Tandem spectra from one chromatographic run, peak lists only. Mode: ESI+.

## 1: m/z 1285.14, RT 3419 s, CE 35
409.669;9|524.721;25|585.468;6|642.175;10|732.128;26|830.430;6
872.208;26|900.637;28|921.308;34|945.518;41|947.595;11|997.978;11
1014.525;14|1045.936;31|1094.968;16|1096.186;30|1097.548;31|1117.855;37
1132.033;33|1147.272;48|1148.814;13|1151.593;25|1152.376;100|1195.625;69
1197.068;70|1200.910;20|1201.863;52|1204.275;25|1208.050;42|1223.723;27
1245.533;76|1255.475;31|1266.770;14

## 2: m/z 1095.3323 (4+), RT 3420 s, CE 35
1003.037;9|1151.785;9|1207.445;8|1220.594;16|1451.158;7|1820.214;8
1822.102;47|1836.136;26|1838.983;14|1857.130;7|1898.740;14|1910.180;7
1929.555;27|1933.660;13|1934.916;27|1935.596;11|1938.092;38|1951.316;31
1954.661;100|1955.723;7|1959.198;7|1962.182;15|1968.476;23|1969.660;19
1973.778;14|1974.526;18|1983.941;8|1986.672;27|1987.884;70|1989.231;25
1989.897;56|1991.913;25|1992.971;11|1993.852;8|1994.991;50|1997.460;7

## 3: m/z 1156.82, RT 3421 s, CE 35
339.798;100|477.064;31

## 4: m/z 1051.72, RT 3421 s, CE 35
902.414;16|933.770;17|1050.093;100

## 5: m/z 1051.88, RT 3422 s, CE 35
428.478;12|535.184;15|748.019;20|816.290;72|919.469;27|977.741;7
1007.042;97|1008.719;6|1017.479;17|1018.740;24|1020.429;100|1029.869;81
1031.176;16|1033.364;9|1034.891;30

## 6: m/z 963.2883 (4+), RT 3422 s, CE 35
548.168;8|742.551;8|863.018;8|867.204;13|898.685;15|900.340;32
906.202;13|919.340;20|920.104;14|933.966;63|942.669;18|984.927;8
1094.915;9|1137.323;40|1145.303;10|1151.895;9|1152.844;10|1161.918;15
1195.437;12|1207.300;86|1208.024;26|1210.883;12|1293.889;11|1378.247;14
1379.328;14|1918.459;18|1921.631;19|1926.181;12|1955.728;25|1980.484;28
1987.429;100|1988.426;15|1990.129;14|1991.636;9|1992.498;38|1999.345;9

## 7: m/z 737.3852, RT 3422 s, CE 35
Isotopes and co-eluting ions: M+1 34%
443.168;15|466.364;4|528.268;8|556.252;100|719.389;5

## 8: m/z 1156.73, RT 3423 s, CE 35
682.501;76|840.677;19|841.564;30|1119.987;100

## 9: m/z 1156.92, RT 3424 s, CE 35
329.209;13|383.026;35|459.900;68|583.562;35|653.092;45|676.732;72
843.164;30|934.586;23|1007.531;38|1026.442;22|1035.795;77|1084.681;100
1095.154;20|1101.494;23|1138.377;8

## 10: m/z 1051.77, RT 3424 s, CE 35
732.455;5|840.456;16|943.731;12|974.136;46|974.771;7|1001.300;100
1002.300;10|1003.429;7|1032.736;17|1034.854;50

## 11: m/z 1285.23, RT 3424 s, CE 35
379.936;7|504.777;14|730.448;40|888.828;29|1040.810;7|1056.787;22
1118.026;14|1131.292;30|1131.896;14|1133.898;20|1152.038;33|1177.916;27
1182.213;6|1196.148;45|1242.872;100|1244.473;37

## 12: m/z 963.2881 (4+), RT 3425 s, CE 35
862.714;10|900.365;21|919.011;12|919.625;13|925.065;11|931.663;10
933.855;67|934.808;10|985.251;12|997.364;25|1035.762;13|1036.867;31
1058.182;21|1063.664;10|1125.285;15|1137.127;26|1176.253;17|1207.128;100
1207.855;26|1378.586;12|1854.706;52|1919.466;18|1931.538;22|1940.775;16
1952.321;34|1962.326;36|1966.351;11|1972.639;13|1973.693;29|1976.889;10
1978.266;10|1980.177;49|1985.099;44|1993.783;16|1998.079;25|1998.924;16

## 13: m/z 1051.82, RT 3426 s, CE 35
598.522;7|840.096;9|840.703;15|865.690;14|1007.508;100

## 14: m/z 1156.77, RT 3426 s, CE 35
461.227;24|480.129;11|736.041;31|841.553;20|898.902;76|990.716;26
1094.891;25|1104.750;100|1132.046;100

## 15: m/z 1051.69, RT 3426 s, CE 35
295.580;49|534.567;88|958.532;100

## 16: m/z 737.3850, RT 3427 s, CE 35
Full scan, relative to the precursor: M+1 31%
443.076;9|556.239;100|627.691;5|719.205;13

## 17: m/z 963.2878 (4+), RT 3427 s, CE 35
574.582;13|900.206;21|905.934;23|919.428;41|934.094;72|977.522;71
1034.977;15|1036.755;39|1042.855;20|1054.700;32|1056.086;17|1094.731;20
1128.938;14|1137.197;85|1137.988;36|1151.915;20|1152.964;13|1195.433;24
1205.871;17|1207.626;100|1265.286;14|1293.755;17|1314.815;14|1378.648;45
1861.810;16|1905.439;32|1919.594;37|1940.021;25|1944.980;14|1953.172;14
1956.849;21|1967.820;30|1981.799;19|1984.388;36|1985.455;23|1996.795;81

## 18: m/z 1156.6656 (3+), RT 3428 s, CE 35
1044.996;16|1084.490;12|1118.993;11|1218.700;22|1281.399;7|1314.934;8
1350.200;7|1357.683;14|1508.917;17|1517.101;9|1852.600;7|1895.254;7
1916.494;10|1919.248;32|1923.970;7|1934.130;7|1941.480;31|1944.168;10
1945.536;7|1950.427;69|1961.283;15|1969.451;38|1972.037;8|1974.535;9
1975.819;10|1976.795;7|1977.544;92|1982.607;9|1983.792;17|1988.697;8
1989.516;33|1991.363;19|1995.184;35|1996.655;20|1997.534;11|1999.366;100

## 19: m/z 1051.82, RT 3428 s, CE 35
706.865;17|742.537;12|840.337;15|850.691;38|934.398;76|935.515;13
983.581;100|987.364;38

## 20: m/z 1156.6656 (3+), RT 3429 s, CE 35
1115.182;15|1197.914;26|1200.369;23|1201.031;23|1260.723;14|1322.817;8
1398.282;11|1401.574;12|1405.747;28|1544.988;9|1799.508;8|1876.440;40
1883.182;14|1903.207;8|1912.214;22|1915.816;12|1927.408;14|1946.212;10
1947.076;8|1954.843;10|1958.559;10|1961.367;8|1962.665;88|1963.879;8
1968.355;34|1983.264;12|1984.793;53|1985.550;17|1986.681;8|1990.271;21
1992.874;14|1994.784;73|1996.291;100|1997.182;8|1998.635;43|1999.724;9

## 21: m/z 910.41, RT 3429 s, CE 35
594.139;35|761.900;37|804.848;35|812.360;29|817.155;38|829.397;21
837.831;20|854.042;48|867.582;71|888.776;81|891.321;100|892.379;29
901.188;22

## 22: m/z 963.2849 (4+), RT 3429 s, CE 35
711.669;7|1025.414;7|1137.149;17|1207.166;24|1887.652;6|1894.870;8
1898.197;10|1902.162;35|1925.631;13|1928.155;6|1930.438;9|1932.118;7
1936.015;29|1936.747;7|1943.168;43|1944.608;7|1958.302;12|1959.651;24
1962.732;16|1963.799;100|1965.302;16|1967.034;49|1975.937;6|1978.385;79
1981.168;16|1982.627;7|1983.332;17|1984.292;40|1985.204;41|1987.841;25
1988.708;34|1994.262;16|1995.257;7|1996.523;30|1997.389;6|1998.071;7

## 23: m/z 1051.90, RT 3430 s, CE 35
597.471;15|804.885;24|871.056;84|947.344;43|959.375;100|1038.060;90

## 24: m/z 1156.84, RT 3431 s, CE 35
409.742;26|441.438;9|444.323;5|574.309;33|868.500;31|870.913;30
893.729;30|989.976;8|1014.519;38|1081.177;100|1098.120;16|1113.030;5
1142.136;7

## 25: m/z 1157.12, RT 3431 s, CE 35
339.396;86|350.263;33|446.663;19|564.790;56|781.911;64|824.847;32
977.504;100|979.873;21|1019.203;62|1131.022;43

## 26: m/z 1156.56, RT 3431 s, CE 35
322.280;26|555.293;26|958.900;34|1007.780;15|1066.550;16|1097.033;100
1099.282;43|1102.050;23|1103.935;17|1108.446;41|1139.705;51

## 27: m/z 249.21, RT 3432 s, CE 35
100.946;9|114.844;34|116.937;18|173.021;100|221.268;5|231.133;28

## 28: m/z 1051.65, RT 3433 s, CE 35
434.031;10|656.690;18|851.248;18|898.715;15|899.601;9|1001.654;66
1023.380;7|1030.224;36|1032.577;100|1040.022;8

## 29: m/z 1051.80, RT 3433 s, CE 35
659.232;37|841.020;11|898.707;100|953.378;32|967.318;84|976.499;32
1020.391;72|1021.102;90|1023.877;79|1033.275;91

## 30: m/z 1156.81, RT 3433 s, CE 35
606.070;23|753.704;10|849.334;6|907.581;10|988.485;5|1007.553;6
1033.966;5|1065.428;22|1094.022;100|1095.646;6|1105.283;47|1132.812;29

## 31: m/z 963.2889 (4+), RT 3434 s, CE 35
852.970;7|907.032;14|919.351;8|934.086;8|1037.057;5|1038.314;25
1041.534;15|1109.634;11|1207.422;15|1894.844;13|1899.357;9|1908.676;6
1913.012;5|1914.088;11|1929.878;14|1935.443;6|1936.574;11|1940.534;7
1942.699;9|1945.741;6|1947.117;6|1947.806;5|1951.980;14|1955.545;13
1963.919;5|1970.613;6|1971.861;10|1972.916;22|1977.454;12|1978.856;5
1983.815;7|1985.125;5|1986.179;100|1990.468;56|1995.564;6|1996.767;12

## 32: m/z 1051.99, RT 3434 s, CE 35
565.616;38|617.895;17|633.673;100|774.312;19

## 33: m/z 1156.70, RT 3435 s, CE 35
338.240;29|461.652;20|601.402;45|1103.598;18|1112.951;32|1132.370;78
1133.925;100

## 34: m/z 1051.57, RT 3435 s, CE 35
411.298;58|492.182;40|614.862;100

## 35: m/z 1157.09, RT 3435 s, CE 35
512.348;10|577.772;11|625.414;28|632.466;4|666.788;10|668.635;6
670.961;8|690.580;15|731.762;6|742.442;10|787.570;34|831.982;4
847.596;13|877.691;17|998.152;15|1030.958;6|1055.226;32|1058.200;15
1076.034;100|1079.953;42|1082.056;19|1092.550;10|1113.800;11|1115.674;19
1125.032;49|1128.127;63|1133.691;17

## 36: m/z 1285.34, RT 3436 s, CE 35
368.071;7|578.372;9|714.547;9|741.390;6|821.347;7|840.541;10
883.589;8|950.345;25|954.475;11|965.497;44|986.726;43|1061.214;11
1094.639;22|1095.917;11|1121.771;11|1133.172;79|1137.767;25|1151.993;22
1153.627;15|1154.927;15|1163.359;6|1171.689;9|1195.267;10|1201.719;17
1230.246;53|1232.649;22|1236.370;27|1238.413;72|1245.761;100|1249.667;39
1252.647;19|1259.722;9|1260.781;9|1261.583;45|1264.914;25|1265.950;39

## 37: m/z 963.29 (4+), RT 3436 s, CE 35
850.049;19|867.257;13|900.188;37|905.685;31|919.171;47|919.820;26
933.881;44|984.792;13|1008.836;24|1036.790;77|1207.228;47|1293.600;15
1901.866;16|1908.248;13|1909.188;15|1918.712;100|1927.167;29|1941.251;31
1945.817;13|1950.242;18|1954.160;56|1954.816;68|1959.831;18|1972.978;26
1974.960;56|1976.872;16|1977.995;25|1985.953;50|1987.392;14|1988.115;30
1992.065;43|1993.999;52|1996.441;25|1997.075;21|1998.525;47|1999.580;36

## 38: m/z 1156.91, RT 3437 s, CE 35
530.251;11|547.854;7|743.603;21|837.233;6|998.761;10|1049.135;100
1056.658;30|1063.882;6|1101.099;44|1138.612;4

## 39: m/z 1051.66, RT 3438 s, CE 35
919.871;39|1050.016;100

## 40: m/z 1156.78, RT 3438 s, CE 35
589.325;42|653.497;29|994.797;46|1026.297;17|1074.004;19|1084.219;100
1099.398;35|1114.010;56|1128.771;26|1132.782;23

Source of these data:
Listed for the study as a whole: food metagenome, blank sample
MS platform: LTQ-FT (Thermo Fisher Scientific)
This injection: organism: food metagenome; food: Yogurt
Dataset: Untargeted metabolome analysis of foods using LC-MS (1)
